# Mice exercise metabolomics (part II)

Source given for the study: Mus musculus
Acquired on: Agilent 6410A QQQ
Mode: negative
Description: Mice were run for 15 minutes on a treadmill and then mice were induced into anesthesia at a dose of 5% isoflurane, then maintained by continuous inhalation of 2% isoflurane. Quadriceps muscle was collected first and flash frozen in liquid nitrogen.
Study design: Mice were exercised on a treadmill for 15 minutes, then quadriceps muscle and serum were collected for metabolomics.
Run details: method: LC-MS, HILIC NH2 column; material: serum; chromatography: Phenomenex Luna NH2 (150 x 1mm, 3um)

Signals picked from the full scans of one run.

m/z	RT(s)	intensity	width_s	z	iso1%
275.108	2056	9.0e2	18	-	-
195.036	2056	8.9e2	24	-	-
257.929	2056	7.5e2	36	-	-
487.301	2057	9.1e2	16	-	-
341.037	2058	8.7e2	5	-	-
265.153	2058	8.2e2	9	-	-
365.034	2058	8.2e2	67	-	-
288.070	2058	7.6e2	47	-	-
171.142	2059	2.0e3	101	-	-
250.985	2060	1.0e3	7	-	-
173.960	2060	9.9e2	30	-	-
271.087	2061	1.3e3	44	-	-
330.923	2064	1.7e3	39	-	-
241.219	2064	1.1e3	7	-	-
225.084	2064	9.7e2	25	-	-
262.066	2067	8.5e2	7	-	-
311.913	2068	7.6e2	40	-	-
194.909	2069	2.0e3	51	-	-
230.989	2069	1.2e3	18	-	-
136.894	2069	9.2e2	109	-	-
276.056	2070	9.3e2	19	-	-
271.090	2071	1.3e3	10	-	-
287.914	2071	1.2e3	40	-	-
265.149	2071	8.8e2	40	-	-
271.160	2071	8.8e2	23	-	-
196.905	2072	9.1e2	25	-	-
329.098	2073	1.1e3	9	-	-
197.811	2074	1.9e3	112	-	-
227.205	2074	1.2e3	6	-	-
177.043	2075	1.6e3	37	-	-
265.153	2075	8.9e2	15	-	-
272.885	2076	8.5e2	9	-	-
263.058	2077	2.1e3	32	1	20
121.032	2077	1.1e3	44	-	-
199.807	2078	9.9e2	53	-	-
364.895	2078	8.7e2	19	-	-
334.148	2078	8.3e2	8	-	-
256.239	2079	2.2e3	96	-	-
329.093	2079	1.1e3	20	-	-
197.808	2081	1.6e3	5	-	-
330.920	2081	1.6e3	15	-	-
388.134	2081	8.0e2	61	-	-
272.889	2083	8.2e2	37	-	-
326.031	2087	1.1e3	17	-	-
230.991	2087	1.0e3	11	-	-
331.107	2087	9.3e2	7	-	-
339.037	2088	1.7e3	35	1	27
365.035	2088	7.4e2	8	-	-
327.022	2089	9.7e2	7	-	-
325.026	2090	2.0e3	14	-	-
286.107	2090	7.5e2	10	-	-
257.928	2094	7.5e2	15	-	-
261.132	2095	8.0e2	7	-	-
